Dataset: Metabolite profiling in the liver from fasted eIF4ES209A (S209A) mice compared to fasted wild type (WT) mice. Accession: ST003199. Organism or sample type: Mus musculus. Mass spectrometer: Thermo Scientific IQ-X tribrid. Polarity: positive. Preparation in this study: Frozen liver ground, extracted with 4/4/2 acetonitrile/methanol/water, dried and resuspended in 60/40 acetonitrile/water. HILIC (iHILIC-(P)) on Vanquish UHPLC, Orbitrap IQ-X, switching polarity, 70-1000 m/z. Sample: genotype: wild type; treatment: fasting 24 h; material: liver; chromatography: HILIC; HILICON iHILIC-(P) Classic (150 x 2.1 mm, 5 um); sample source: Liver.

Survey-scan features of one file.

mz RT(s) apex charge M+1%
615.175 462 3.8e5 1 22
147.066 462 2.9e5 - -
345.079 462 2.3e5 - -
197.106 462 1.4e5 - -
340.161 462 1.2e5 - -
319.150 462 1.0e5 - -
130.061 462 9.9e4 - -
87.055 462 8.3e4 - -
188.593 462 7.3e4 - -
147.546 462 6.6e4 - -
330.073 463 2.7e5 - -
77.022 463 2.1e5 - -
77.023 463 1.9e5 - -
233.059 463 1.7e5 - -
162.022 463 1.2e5 - -
289.050 463 5.2e4 - -
245.059 463 4.5e4 - -
358.165 465 8.8e4 - -
236.095 466 3.9e5 - -
971.199 466 2.6e5 1 26
308.108 466 2.2e5 - -
360.142 466 1.6e5 - -
367.151 466 1.4e5 - -
130.045 466 1.3e5 - -
196.073 466 9.9e4 - -
249.145 466 8.9e4 - -
216.073 466 7.0e4 - -
610.831 466 5.8e4 - -
186.087 466 5.4e4 - -
613.160 466 4.2e4 - -
300.120 466 4.1e4 - -
306.075 466 3.9e4 - -
356.077 466 3.9e4 - -
385.129 466 3.6e4 - -
101.107 466 3.0e4 - -
542.069 468 3.9e5 1 28
88.112 468 3.4e5 - -
349.118 468 2.0e5 1 17
428.037 468 2.0e5 - -
149.058 468 1.9e5 - -
519.179 468 1.8e5 1 19
202.180 468 1.6e5 - -
73.902 468 1.4e5 - -
166.028 468 1.3e5 - -
320.053 468 1.2e5 - -
686.098 468 1.2e5 - -
173.092 468 1.2e5 - -
246.181 468 1.1e5 - -
234.087 468 1.0e5 - -
166.032 468 1.0e5 - -
174.087 468 1.0e5 - -
73.903 468 9.4e4 - -
85.028 468 9.2e4 - -
137.065 468 9.1e4 - -
252.108 468 7.4e4 - -
806.569 468 7.0e4 - -
435.129 468 6.8e4 - -
951.185 468 6.5e4 - -
380.156 468 6.4e4 - -
288.193 468 6.0e4 - -
212.053 468 5.6e4 - -
125.090 468 5.5e4 - -
231.134 468 5.0e4 - -
344.148 468 4.9e4 - -
929.163 468 4.9e4 - -
84.081 468 4.4e4 - -
290.160 468 3.9e4 - -
112.076 468 3.0e4 - -
332.562 469 3.3e5 2 34
175.108 469 2.5e5 - -
72.044 469 2.4e5 - -
131.034 469 1.3e5 - -
117.066 469 1.2e5 - -
524.058 469 9.2e4 - -
157.097 469 6.5e4 - -
291.137 469 6.4e4 - -
133.074 469 5.7e4 - -
329.220 469 5.4e4 - -
80.049 469 5.2e4 - -
97.040 469 5.1e4 - -
124.052 469 5.0e4 - -
335.064 469 4.6e4 - -
472.266 469 4.5e4 - -
248.032 469 3.6e4 - -
245.150 469 2.7e4 - -
323.145 471 2.1e5 - -
365.205 471 1.3e5 - -
123.057 471 9.7e4 - -
370.247 471 6.7e4 - -
216.087 471 5.6e4 - -
301.143 471 5.4e4 - -
380.113 471 4.1e4 - -
130.123 471 3.7e4 - -
247.048 471 3.1e4 - -
115.050 471 2.7e4 - -
160.133 472 2.9e5 - -
175.071 472 2.8e5 - -
235.634 472 6.7e4 - -
473.120 472 5.5e4 - -
267.098 472 3.8e4 - -
